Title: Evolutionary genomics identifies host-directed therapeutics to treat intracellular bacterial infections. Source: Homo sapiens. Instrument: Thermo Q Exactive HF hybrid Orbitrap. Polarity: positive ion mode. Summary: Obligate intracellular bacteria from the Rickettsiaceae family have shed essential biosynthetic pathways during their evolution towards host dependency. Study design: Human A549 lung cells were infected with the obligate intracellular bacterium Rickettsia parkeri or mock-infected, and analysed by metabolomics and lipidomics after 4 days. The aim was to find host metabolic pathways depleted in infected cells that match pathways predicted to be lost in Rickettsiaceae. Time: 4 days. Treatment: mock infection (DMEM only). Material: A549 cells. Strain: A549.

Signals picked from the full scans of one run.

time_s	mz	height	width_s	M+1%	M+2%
669	1082.9091	1.1e6	8	-	-
669	222.7006	9.4e5	9	-	-
670	839.7466	6.7e6	9	-	-
670	867.7694	8.6e5	10	-	-
670	863.8196	4.1e6	8	-	-
670	920.8965	3.1e6	7	-	-
670	424.3632	1.0e6	68	-	-
670	1020.8812	8.9e5	6	-	-
671	930.8851	5.4e6	8	-	-
671	895.7728	2.4e6	7	43	-
671	1011.9130	1.2e6	14	-	-
671	840.7498	4.4e6	9	33	-
672	865.7614	4.0e6	9	60	-
672	1064.9575	4.0e6	9	-	-
672	1050.9426	3.7e6	9	-	-
672	985.8193	3.4e6	6	68	-
672	1066.9644	1.3e6	9	41	-
672	932.8952	1.3e6	7	-	-
672	587.5402	1.7e6	11	-	-
672	1090.9725	1.8e6	7	-	-
673	1051.9454	3.1e6	8	46	-
673	1065.9611	2.9e6	8	-	-
673	960.8027	2.6e6	11	-	-
673	921.7882	2.5e6	6	52	-
673	934.7864	2.5e6	4	-	-
673	925.8411	2.1e6	10	-	-
673	1077.9615	1.2e6	9	-	-
674	772.6963	1.8e6	5	59	-
674	908.7716	1.3e6	4	-	-
674	1076.9569	1.8e6	8	-	-
674	1011.8353	1.4e6	7	66	-
674	957.9057	1.2e6	5	-	-
674	627.5346	9.7e5	6	41	-
675	915.7773	4.1e6	5	72	-
675	1020.9338	3.2e6	4	74	-
675	994.9204	3.9e6	5	68	-
675	950.8526	1.5e6	7	-	-
676	924.8385	2.5e6	13	-	-
676	891.7767	2.1e6	7	70	-
676	956.8994	1.7e6	6	-	-
676	1091.9766	1.5e6	9	-	-
676	951.8534	1.4e6	6	65	-
676	566.5591	1.1e6	4	-	-
676	947.8029	1.1e6	8	73	-
676	941.7930	4.2e6	5	54	21
676	565.5549	1.8e6	4	-	-
676	591.5709	1.5e6	5	50	-
676	796.7751	1.3e6	8	55	-
676	982.9151	1.2e6	4	-	-
676	824.7989	9.7e5	6	-	-
676	978.8796	9.6e5	3	-	-
677	962.8528	7.4e6	13	74	-
677	970.9187	2.5e6	8	91	-
677	988.8699	2.4e6	13	-	-
677	968.8623	1.1e7	9	65	25
677	822.7912	5.7e6	7	61	-
677	895.8107	8.6e5	4	-	-
678	848.8073	8.1e6	8	55	-
679	869.7953	9.9e5	6	-	-
679	983.9213	8.4e5	6	-	-
679	997.9363	1.5e6	12	-	-
679	883.7723	6.3e6	7	-	-
679	301.7896	4.3e6	3	-	-
679	226.4547	3.7e6	7	-	-
679	947.8785	3.0e6	7	-	-
679	631.5656	2.8e6	7	-	-
679	882.8300	2.3e6	6	-	-
679	922.8786	2.3e6	5	-	-
679	579.5346	2.2e6	6	-	-
679	921.8630	1.9e6	7	-	-
679	931.3628	1.2e6	6	-	-
679	526.4317	8.9e5	87	-	-
679	899.7465	8.7e5	8	-	-
680	226.2039	5.5e6	7	23	-
680	879.7202	1.2e6	3	-	-
680	233.2098	8.7e5	9	-	-
680	960.8942	9.2e6	8	64	-
680	907.3812	9.8e5	5	-	-
680	393.2312	8.5e5	10	-	-
681	946.8703	5.6e6	8	-	-
681	994.8763	4.8e6	9	-	-
681	226.2111	4.8e6	7	20	-
681	226.4619	2.8e6	7	-	-
681	232.7151	2.8e6	9	30	-
681	905.3204	2.2e6	6	61	-
681	232.9659	1.8e6	9	-	-
681	952.7800	1.4e6	8	-	-
681	632.5696	1.3e6	7	-	-
681	904.3197	1.3e6	5	-	-
681	580.5383	1.0e6	5	-	-
681	879.2875	9.4e5	4	-	-
681	605.5500	6.1e6	7	51	-
681	884.7711	2.7e6	7	-	-
681	923.8823	1.2e6	4	-	-
681	242.1206	9.3e5	6	-	-
682	301.7952	3.9e6	3	-	-
682	906.3776	1.7e6	5	-	-
682	951.7767	1.5e6	7	-	-
682	824.7276	1.1e6	4	-	-
683	991.9360	3.2e6	6	-	-
683	995.8791	3.0e6	10	-	-
683	232.7077	3.8e6	8	-	-
683	603.5343	3.7e6	7	61	-
683	232.9584	2.4e6	8	-	-
683	925.7617	1.7e6	9	70	-
683	239.2114	1.3e6	8	30	-
683	910.7864	6.0e6	6	28	-
683	1014.8872	1.4e6	13	-	-
683	239.4623	9.9e5	7	-	-
684	1026.9420	8.8e6	9	75	-
684	565.5675	9.2e5	3	-	-
684	935.8040	1.0e7	10	47	11
684	1020.8932	1.6e6	10	79	-
684	1084.9260	1.6e6	9	97	-
684	977.7921	9.1e5	8	-	-
684	918.7994	9.0e5	21	-	-
685	1040.9572	9.5e6	8	72	35
685	989.8736	1.7e6	14	-	-
685	1022.9492	1.4e6	7	68	-
685	866.8194	1.2e6	6	-	-
685	1015.8883	9.9e5	12	-	-
685	961.8194	5.3e6	8	57	-
686	239.2188	9.4e5	10	-	-
686	874.8237	4.8e6	13	55	-
687	867.8202	8.4e5	5	-	-
687	900.8385	5.9e6	7	66	-
687	987.8353	2.8e6	11	56	-
687	1053.9612	2.8e6	12	-	-
688	892.8303	1.1e7	10	-	-
688	1058.9105	4.9e6	13	74	-
688	927.8573	1.5e6	12	-	-
688	552.5069	1.2e6	6	-	-
688	1046.9104	1.1e6	10	-	-
688	857.7355	1.0e6	7	-	-
688	1066.9733	4.0e6	12	66	-
688	892.8687	2.3e6	5	63	-
688	369.3514	1.8e6	6	-	-
688	301.7982	1.5e6	2	-	-
689	880.8687	5.0e6	5	69	-
689	867.7775	9.7e6	9	-	-
689	894.8839	5.3e6	6	65	20
689	1052.9579	4.0e6	10	-	-
689	891.8527	3.2e6	10	-	-
689	926.8537	2.3e6	10	-	-
690	841.7618	1.1e7	7	57	18
690	893.8355	7.8e6	9	28	7
690	819.7800	7.2e6	6	60	21
690	845.7955	5.8e6	7	59	19
690	577.5189	4.7e6	15	43	8
690	815.7461	2.9e6	6	-	-
690	551.5029	2.8e6	6	-	-
690	793.7646	2.7e6	5	67	-
690	1078.9736	1.8e6	11	-	-
690	878.8530	1.4e6	4	33	-
690	883.7518	1.1e6	5	-	-
691	1092.9892	2.4e6	10	80	-
691	816.7496	1.6e6	6	25	-
691	871.8114	1.6e6	6	55	39
691	923.8029	1.2e6	8	63	-
691	935.9114	9.8e5	6	-	-
691	868.7808	6.0e6	10	34	-
691	565.5510	4.0e6	8	42	-
691	591.5710	3.4e6	7	43	-
691	535.5087	1.5e6	7	-	-
691	1079.9768	1.4e6	11	-	-
691	549.4872	8.7e5	6	51	-
692	1013.8506	1.9e6	9	-	-
692	970.8782	1.1e7	10	65	-
692	972.9328	4.0e6	11	-	-
692	952.8695	1.1e6	9	-	-
693	958.9172	3.0e6	8	80	-
693	949.8189	1.4e6	7	49	-
693	301.7964	1.4e6	2	-	-
693	1014.8511	1.2e6	9	-	-
693	953.8720	8.4e5	12	-	-
694	1035.9132	8.2e6	14	-	-
695	1039.8653	9.0e5	8	-	-
695	1104.9895	8.8e5	12	80	-
695	893.7929	3.9e6	8	-	-
695	973.9373	2.8e6	11	28	-
695	944.8138	8.3e5	7	-	-
696	774.7126	2.0e6	5	57	20
696	984.9337	1.8e6	2	76	-
696	1119.0043	9.0e5	11	82	37
697	894.7967	2.4e6	8	37	-
697	969.8237	1.1e6	5	47	25
697	964.8702	7.7e6	16	76	-
697	996.8929	4.5e6	11	74	-
697	919.8078	4.0e6	4	59	24
697	998.9509	3.4e6	6	76	-
697	990.8847	3.2e6	9	76	-
697	943.8086	1.3e6	7	-	-
697	1024.9669	1.1e6	10	63	-
697	615.5712	9.1e5	9	-	-
697	824.8070	1.7e6	8	58	-
697	800.7282	1.4e6	6	59	21
697	852.8314	1.2e6	8	-	-
697	945.8217	1.0e6	12	70	-
699	1016.9005	1.0e6	12	-	-
699	577.5557	9.4e5	6	-	-
